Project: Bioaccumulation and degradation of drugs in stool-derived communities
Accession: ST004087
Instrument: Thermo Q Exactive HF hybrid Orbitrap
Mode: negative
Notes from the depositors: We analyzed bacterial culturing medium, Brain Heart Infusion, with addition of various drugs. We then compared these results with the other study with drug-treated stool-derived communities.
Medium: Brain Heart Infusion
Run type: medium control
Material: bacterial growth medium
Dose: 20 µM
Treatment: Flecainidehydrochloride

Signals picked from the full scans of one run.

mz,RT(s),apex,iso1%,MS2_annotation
231.932,20,5.5e6,-,
190.928,21,4.9e6,3,
146.938,21,3.2e6,-,
257.035,21,2.0e6,9,
217.017,21,1.9e6,9,C8H9O5S-
559.189,22,5.4e6,26,
128.035,23,2.4e6,-,
317.026,24,4.5e6,12,
393.278,24,1.8e6,25,
128.035,24,3.1e6,6,
146.938,24,3.0e6,-,
403.307,24,1.8e6,25,
256.134,25,3.0e6,-,
82.953,25,2.2e6,-,
144.045,25,1.8e7,10,C9H6NO-
242.140,25,5.1e6,13,
180.102,25,2.6e6,10,
166.050,25,2.6e6,-,
459.136,25,3.4e7,19,C18H21F6N2O5-
121.029,25,2.7e7,8,
150.019,25,9.4e6,8,
228.124,25,3.7e6,10,C11H18NO4-
112.985,26,2.7e7,3,
158.924,26,1.8e7,-,
187.007,26,1.8e7,7,
189.076,26,1.7e7,8,C8H13O5-
527.124,26,7.7e6,21,C19H22F6N2NaO7-
195.113,26,5.8e6,11,C10H15N2O2-
188.986,26,3.7e6,-,
126.904,26,3.5e6,-,
136.040,26,2.7e6,12,
178.880,26,2.5e6,-,
154.980,26,2.4e6,-,
160.920,26,2.4e6,-,
203.002,26,2.3e6,-,
68.995,26,2.3e6,-,
122.024,26,2.0e6,7,
472.114,26,2.0e6,-,
449.108,26,4.5e6,16,
476.126,26,4.4e6,19,
126.952,27,1.0e7,-,CH3O3S2-
181.098,27,1.6e6,12,
128.035,28,3.0e6,-,
193.090,28,3.8e6,9,
61.987,28,2.8e6,-,
84.950,28,2.2e6,-,
242.140,28,2.1e6,-,
228.124,29,5.7e6,12,C11H18NO4-
137.024,29,2.7e6,-,C7H5O3-
253.062,29,1.8e6,15,
156.102,29,9.0e6,11,C8H14NO2-
101.024,29,2.2e6,-,
214.108,29,1.9e6,9,C10H16NO4-
200.092,30,4.2e7,10,C9H14NO4-
299.161,30,1.7e6,16,C14H23N2O5-
234.077,30,4.0e6,12,C12H12NO4-
200.129,31,1.1e7,11,
140.035,31,9.1e6,6,C6H6NO3-
307.073,32,3.6e6,19,
131.071,32,3.6e7,7,C6H11O3-
112.985,32,1.5e7,-,
126.952,32,1.1e7,-,CH3O3S2-
186.077,32,1.1e7,9,C8H12NO4-
151.039,32,6.7e6,9,
175.061,32,5.8e6,7,C7H11O5-
137.024,32,4.3e6,8,
107.049,32,3.7e6,8,
142.087,32,3.5e6,7,
82.953,33,9.8e6,-,
186.113,33,4.8e6,9,C9H16NO3-
428.186,33,3.6e6,18,
234.113,33,2.9e6,16,
84.950,33,3.7e6,-,
129.019,33,2.6e6,6,
167.046,33,2.5e6,9,
82.953,33,9.4e6,-,
145.050,34,7.6e6,6,C6H9O4-
129.019,34,3.2e6,5,
115.003,34,2.9e6,4,
210.077,34,2.4e6,8,C10H12NO4-
89.024,35,8.9e6,9,
117.055,36,3.9e7,6,
165.055,36,5.5e6,9,3-phenyllactic acid; C9H10O3 [M-H]-
218.049,36,2.2e6,-,C8H12NO4S-
89.024,36,2.1e7,4,
161.045,36,3.1e6,6,
130.087,36,2.7e6,-,
218.086,36,2.0e6,9,C9H16NO3S-
259.109,36,2.9e6,16,
129.055,37,6.4e6,-,
103.039,37,1.3e7,4,C4H7O3-
110.975,37,2.8e6,-,
172.097,38,1.7e7,9,C8H14NO3-
112.985,38,1.2e7,-,
110.957,38,8.6e6,1,
61.987,38,5.3e6,-,
130.087,38,2.8e6,-,
158.082,38,2.4e6,-,
187.861,39,1.7e6,-,
112.985,39,1.0e7,-,
61.987,39,1.5e7,-,
110.957,39,7.6e6,-,
110.975,40,2.7e6,-,
214.880,40,7.5e6,2,
146.965,40,3.2e6,-,
241.899,41,1.5e7,2,
61.987,41,1.5e7,-,
158.045,42,2.3e6,7,
61.987,42,1.7e7,-,
61.987,43,2.0e7,-,
89.024,43,1.4e7,8,
144.066,43,7.0e6,7,4-acetamidobutanoate; C6H11NO3 [M-H]-
103.039,43,6.6e6,5,C4H7O3-
158.082,43,1.6e7,8,
112.985,43,1.5e7,2,
476.126,43,1.1e7,19,
61.987,44,2.0e7,-,
130.050,44,5.1e6,6,
206.082,44,4.3e6,12,N-acetylphenylalanine; C11H13NO3 [M-H]-
193.090,44,2.3e6,-,
68.995,44,1.7e6,-,
61.987,44,1.6e7,-,
129.055,44,1.0e7,7,
217.052,44,2.3e6,6,
184.061,45,1.8e6,9,C8H10NO4-
172.061,45,1.7e6,10,
165.040,45,5.9e6,7,
131.034,45,3.6e6,-,C5H7O4-
101.024,45,2.9e6,5,C4H5O3-
161.081,45,2.9e6,7,C7H13O4-
202.108,45,2.7e6,11,C9H16NO4-
119.034,45,1.6e6,-,
247.063,46,3.0e6,12,
227.013,46,3.4e6,8,C8H7N2O4S-
131.034,47,1.8e7,5,C5H7O4-
312.193,47,2.8e6,17,
267.099,47,1.8e6,-,C12H15N2O5-
174.077,47,1.8e6,-,C7H12NO4-
230.013,47,5.1e6,10,
192.066,48,1.0e7,11,
89.023,48,2.5e6,-,
367.172,48,7.8e6,20,
178.050,48,4.0e6,-,C9H8NO3-
182.076,48,2.9e6,-,
236.093,48,2.0e6,15,C12H14NO4-
183.082,49,1.3e8,10,
459.136,49,1.0e7,19,
91.003,49,3.7e6,-,
139.092,49,3.0e6,7,
196.061,49,2.0e6,8,
144.066,49,9.3e6,7,C6H10NO3-
597.221,49,3.1e6,29,
449.107,49,2.4e6,18,
111.019,49,7.2e7,5,
126.001,49,3.5e6,4,C5H4NOS-
147.066,50,2.7e7,7,C6H11O4-
291.099,50,1.7e7,17,
169.991,50,5.2e6,7,C6H4NO3S-
188.092,50,1.9e6,9,
190.054,50,1.3e7,8,N-acetyl-dl-methionine; C7H13NO3S [M-H]-
82.953,50,2.3e6,-,
209.012,51,7.6e6,7,C6H9O6S-
164.986,51,2.6e6,6,C4H5O5S-
89.023,51,1.9e6,-,
342.088,51,7.3e6,12,C12H16N5O5S-
226.120,52,8.6e6,11,C10H16N3O3-
287.089,53,3.5e6,11,
89.023,54,1.2e7,-,
147.066,54,1.5e7,-,C6H11O4-
240.135,54,3.4e6,17,
115.039,54,2.1e6,6,
117.018,55,3.8e6,-,
281.124,55,3.4e6,13,
241.119,55,6.2e7,12,C11H17N2O4-
483.246,55,4.5e6,27,C22H35N4O8-
244.082,55,2.6e6,-,
191.073,55,2.5e6,9,
89.023,56,3.3e8,-,
112.985,56,1.3e7,-,
144.029,56,4.9e6,-,C5H6NO4-
117.018,56,8.6e7,16,
100.039,56,2.6e6,-,
325.150,56,1.7e6,17,
331.151,56,1.7e6,-,
89.024,57,4.0e8,0,
189.057,57,3.4e7,7,
206.997,57,2.9e7,6,C6H7O6S-
188.061,57,8.8e6,6,
187.041,57,6.4e6,6,
243.968,57,5.3e6,-,
147.066,57,3.3e7,7,C6H11O4-
218.103,57,3.1e7,9,
90.027,57,1.4e7,-,
119.023,57,4.4e6,-,
136.991,57,3.1e6,-,C3H5O4S-
89.023,58,3.5e8,0,
99.008,58,9.2e6,-,
336.130,58,4.4e6,16,
437.214,58,2.4e6,-,C18H33N2O10-
117.018,59,6.4e8,-,
116.035,59,3.6e6,-,C4H6NO3-
73.029,60,2.0e7,4,
117.018,60,6.8e8,4,
99.008,60,1.3e7,4,
257.028,60,2.8e6,11,
288.965,60,2.2e6,-,
130.087,60,9.1e6,7,
173.093,60,4.5e6,9,C7H13N2O3-
291.120,60,2.9e6,14,
176.038,60,2.0e6,-,
112.985,62,1.3e7,-,
117.042,62,1.1e7,5,
118.022,62,1.9e7,-,
130.087,62,6.8e6,-,
275.104,62,3.6e6,17,C14H15N2O4-
89.024,63,6.5e7,-,
122.024,63,6.9e6,7,
117.043,63,5.2e6,-,
133.050,64,2.3e6,8,C5H9O4-
238.021,64,2.1e6,-,C7H12NO4S2-
225.088,65,7.2e7,11,C10H13N2O4-
451.184,65,4.5e6,20,
328.188,65,3.2e6,-,C15H26N3O5-
485.172,65,2.2e6,26,
259.076,67,1.2e7,10,C10H15N2O4S-
453.200,67,2.3e6,23,
89.024,67,3.7e7,-,
227.104,68,3.3e7,11,
212.056,68,2.2e6,13,C9H10NO5-
188.056,68,2.0e6,-,C7H10NO5-
103.003,69,1.9e6,-,
103.003,71,1.7e6,-,
89.024,72,2.4e7,-,
291.099,72,2.6e6,20,
274.120,75,3.5e6,-,
133.050,75,3.3e6,-,
164.071,76,3.1e6,10,C9H10NO2-
207.077,76,2.4e6,10,
145.061,76,2.6e6,5,
204.087,76,2.4e6,9,C8H14NO5-
102.055,76,1.9e6,5,
130.050,78,2.7e7,5,
88.040,78,3.6e6,4,
340.188,78,2.1e6,-,C16H26N3O5-
222.077,78,1.7e6,13,
133.050,78,1.7e7,-,
78.918,80,3.0e6,-,
258.098,80,2.3e6,13,
80.916,81,3.8e6,-,
130.087,81,1.9e6,-,C6H12NO2-
133.050,81,4.4e7,-,
112.985,81,1.0e7,-,
253.093,81,1.7e6,13,
116.071,82,4.6e6,6,
295.094,82,2.7e6,15,
249.088,82,2.7e6,-,
159.077,82,2.2e6,8,
188.092,83,2.1e6,10,C8H14NO4-
225.088,84,2.7e7,11,C10H13N2O4-
261.088,84,5.7e6,13,
87.008,84,1.7e6,-,
161.045,85,2.4e6,-,C6H9O5-
133.050,86,5.5e7,5,
156.066,86,3.1e7,7,
256.094,86,1.9e6,13,
210.088,87,6.8e6,-,C9H12N3O3-
184.061,88,1.9e6,-,C8H10NO4-
112.985,89,1.3e7,-,
197.056,89,2.5e6,9,C8H9N2O4-
212.056,89,4.4e6,9,C9H10NO5-
89.024,92,3.7e6,-,
228.055,92,3.0e6,6,
168.033,92,2.2e6,-,C4H10NO4S-
228.034,94,1.7e6,-,
89.024,94,3.2e6,-,
112.985,95,1.6e7,-,
87.008,95,6.5e6,-,
119.034,96,4.4e7,5,
194.997,96,7.2e6,6,C5H7O6S-
326.172,96,4.6e6,-,C15H24N3O5-
361.162,96,3.1e6,-,
151.006,96,1.8e6,8,
134.046,97,8.0e7,-,C5H4N5-
568.299,97,2.5e6,27,
116.034,97,1.9e6,-,
241.119,98,8.7e7,12,C11H17N2O4-
248.040,98,4.9e6,9,
355.113,98,4.6e6,18,C13H18F3N2O6-
375.177,98,2.4e6,-,
216.051,98,2.3e6,9,C8H10NO6-
304.115,98,2.1e6,14,
134.046,98,1.0e8,5,
483.246,98,2.0e7,25,
135.044,98,2.0e6,9,
87.008,99,3.4e6,-,
485.189,100,1.8e7,23,
363.105,100,4.1e6,14,
245.060,100,3.1e6,11,
116.034,100,2.5e6,6,
184.072,100,2.4e6,6,
331.079,100,2.7e6,13,
289.068,101,6.1e7,10,
112.985,101,1.3e7,-,
111.019,101,2.0e6,-,
243.062,101,7.9e7,10,
357.055,101,1.3e7,13,
279.039,101,7.5e6,10,
377.120,101,6.8e6,16,
489.130,101,2.0e6,25,
360.105,101,1.7e6,14,
306.058,102,5.0e6,10,
135.030,102,3.6e7,5,C5H3N4O-
162.067,102,3.7e6,9,C8H8N3O-
89.024,102,1.9e6,-,
457.158,103,7.0e6,20,
276.099,103,2.6e6,16,C13H14N3O4-
300.099,103,2.6e6,20,
204.087,103,1.7e6,9,C8H14NO5-
443.142,103,9.3e6,21,
455.142,103,6.5e6,18,
213.088,104,1.2e7,11,C9H13N2O4-
480.185,104,5.3e6,23,
312.095,105,1.3e8,12,
199.072,105,4.3e7,9,
466.169,105,1.8e7,22,
134.046,105,1.8e7,-,
211.072,105,1.6e7,11,C9H11N2O4-
478.169,105,8.2e6,23,
380.083,105,7.0e6,13,
266.090,105,5.5e6,11,
128.035,105,2.6e6,-,
191.019,105,2.0e6,-,Citric acid; C6H8O7 [M-H]-
302.066,105,4.4e6,13,
259.130,105,2.4e6,13,
206.997,105,2.3e6,7,C6H7O6S-
249.055,105,1.8e6,-,
112.051,106,2.8e6,4,
329.085,106,2.1e6,14,
112.985,107,9.4e6,-,
400.147,107,2.9e6,19,
342.106,108,2.4e6,16,
194.103,109,1.2e7,8,
190.928,109,1.8e6,-,
113.035,110,2.2e6,5,
75.008,110,3.2e6,3,
187.072,110,2.5e6,7,C7H11N2O4-
161.045,111,1.2e7,6,C6H9O5-
75.008,111,3.3e6,3,
600.251,113,1.6e6,31,
291.099,114,3.1e6,16,C14H15N2O5-
275.104,114,1.2e7,15,
503.215,114,4.0e6,29,
312.157,114,3.9e6,16,C14H22N3O5-
130.087,114,1.9e6,-,
540.268,114,1.8e6,28,
151.025,114,2.0e7,-,
290.115,114,2.8e6,15,C14H16N3O4-
183.113,115,1.9e6,11,C9H15N2O2-
227.104,116,9.0e7,11,C10H15N2O4-
151.025,116,5.1e7,5,
455.215,116,2.8e7,21,C20H31N4O8-
379.137,116,9.7e6,18,
277.156,116,2.7e6,15,
341.097,116,7.6e6,13,
290.100,116,1.8e6,-,
244.083,116,1.8e6,11,C10H14NO6-
112.985,117,1.2e7,-,
542.226,117,2.9e6,30,
314.115,117,1.1e7,-,
407.167,117,2.3e6,18,
133.050,119,4.4e6,-,
179.056,119,3.3e6,7,
374.209,119,2.0e6,23,
293.049,120,4.6e6,8,
342.240,120,3.2e6,17,
249.136,120,2.0e7,13,C12H17N4O2-
295.141,120,3.4e6,15,
494.262,120,1.1e7,26,
215.033,120,2.1e6,8,
185.045,121,6.9e6,9,C8H9O5-
315.120,122,1.8e7,15,
112.985,122,1.1e7,-,
423.235,122,4.0e6,21,
170.057,122,2.4e6,7,C6H8N3O3-
128.035,122,1.8e6,-,
243.171,122,5.0e7,13,
174.077,122,3.6e6,8,C7H12NO4-
487.350,122,2.2e6,27,
357.165,122,1.7e6,18,
91.003,123,4.0e6,-,
471.262,123,2.7e6,28,
130.087,123,2.1e6,-,
112.985,123,1.2e7,-,
263.140,123,2.1e6,13,
230.103,123,1.9e6,10,
224.866,124,7.3e6,-,
206.997,125,4.5e6,7,C6H7O6S-
259.076,126,1.3e7,10,
277.156,126,6.5e6,15,C15H21N2O3-
373.069,126,1.7e6,13,
